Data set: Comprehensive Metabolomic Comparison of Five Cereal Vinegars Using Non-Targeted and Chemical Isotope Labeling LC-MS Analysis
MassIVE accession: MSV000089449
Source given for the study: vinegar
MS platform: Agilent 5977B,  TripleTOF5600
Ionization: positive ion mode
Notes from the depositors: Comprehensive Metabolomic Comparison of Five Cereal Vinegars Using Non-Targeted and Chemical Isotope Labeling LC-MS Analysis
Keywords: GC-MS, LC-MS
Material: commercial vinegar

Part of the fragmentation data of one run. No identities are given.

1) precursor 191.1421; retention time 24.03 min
53.0381; 5 | 55.0586; 19 | 72.9344; 16 | 77.0446; 28 | 91.0527; 25 | 115.0551; 100 | 116.9945; 7 | 191.1391; 84

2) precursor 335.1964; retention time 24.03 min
56.9650; 7 | 123.0799; 5 | 134.0581; 5 | 136.1166; 5 | 148.1143; 37 | 149.0209; 70 | 176.1077; 58 | 188.9162; 12 | 204.1046; 19 | 261.1898; 22 | 261.2029; 29 | 289.1421; 23 | 289.1913; 100

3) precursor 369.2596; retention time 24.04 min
79.0563; 5 | 85.0665; 5 | 93.0675; 21 | 97.0997; 5 | 119.0790; 12 | 149.0247; 31 | 151.0184; 47 | 165.0627; 14 | 165.0872; 39 | 181.0498; 22 | 193.1135; 30 | 217.1246; 100 | 220.9581; 33 | 297.1836; 9 | 315.1689; 10 | 323.1611; 10 | 351.1864; 31

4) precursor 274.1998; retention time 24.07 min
69.0723; 5 | 72.0809; 5 | 77.0427; 14 | 86.0979; 9 | 173.0412; 11 | 173.0609; 5 | 183.0320; 18 | 201.0451; 100

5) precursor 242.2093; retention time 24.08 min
55.0579; 18 | 55.9367; 28 | 56.9409; 15 | 56.9469; 26 | 57.0710; 4 | 65.0423; 8 | 67.0552; 12 | 71.9267; 4 | 72.9385; 40 | 79.0584; 13 | 84.9558; 5 | 91.0522; 9 | 97.9670; 64 | 98.9755; 20 | 122.9449; 22 | 140.9609; 29 | 141.9628; 100 | 153.0612; 24 | 172.8651; 75 | 190.8690; 20

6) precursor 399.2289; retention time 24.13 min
77.0385; 3 | 111.0435; 3 | 129.0560; 5 | 140.9124; 3 | 141.0699; 3 | 143.0825; 4 | 172.1096; 10 | 175.0142; 9 | 181.0472; 6 | 188.1076; 21 | 200.1088; 16 | 237.0766; 3 | 241.0888; 3 | 251.1160; 3 | 252.1147; 4 | 255.2061; 5 | 256.1674; 100 | 284.1736; 8 | 335.1851; 10 | 353.1949; 30 | 363.2416; 10 | 381.1615; 3

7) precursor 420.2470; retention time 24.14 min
71.0871; 6 | 85.0996; 7 | 86.0998; 7 | 97.1072; 7 | 108.0412; 4 | 135.1140; 4 | 136.1181; 13 | 149.0241; 100 | 150.0149; 4 | 150.0260; 31 | 164.0991; 42 | 164.1150; 28 | 195.1318; 5 | 230.8815; 17 | 233.1640; 22 | 249.2261; 9 | 260.2303; 6 | 385.2557; 43 | 402.2632; 29 | 420.2477; 34

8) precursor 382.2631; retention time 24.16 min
95.0868; 100 | 232.1183; 52

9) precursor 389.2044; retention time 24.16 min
73.0476; 31 | 129.0556; 13 | 149.0408; 8 | 176.0701; 12 | 181.0924; 9 | 207.0383; 16 | 223.0668; 23 | 223.9352; 7 | 230.1098; 18 | 230.1216; 8 | 249.9772; 13 | 249.9944; 24 | 250.9670; 10 | 251.1622; 10 | 251.9596; 18 | 251.9731; 36 | 267.0000; 40 | 268.0025; 100 | 282.0550; 22 | 356.0702; 95 | 372.0906; 10 | 389.2086; 23

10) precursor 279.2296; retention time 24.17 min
65.0407; 4 | 93.0340; 3 | 121.0291; 11 | 149.0223; 100 | 171.0340; 2 | 173.0489; 3 | 201.0451; 17

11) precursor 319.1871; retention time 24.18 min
56.9666; 13 | 77.0366; 5 | 130.0589; 20 | 149.0305; 14 | 173.1305; 8 | 218.9966; 39 | 219.0107; 35 | 236.8436; 35 | 258.0144; 18 | 263.0054; 100 | 273.1065; 38 | 274.1244; 19 | 319.1853; 10

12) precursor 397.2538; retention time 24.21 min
56.9644; 3 | 69.0705; 2 | 72.0854; 9 | 141.1269; 3 | 151.1138; 3 | 281.2464; 7 | 333.1697; 8 | 337.2159; 8 | 351.1744; 13 | 351.1943; 3 | 379.2354; 8 | 397.2550; 100
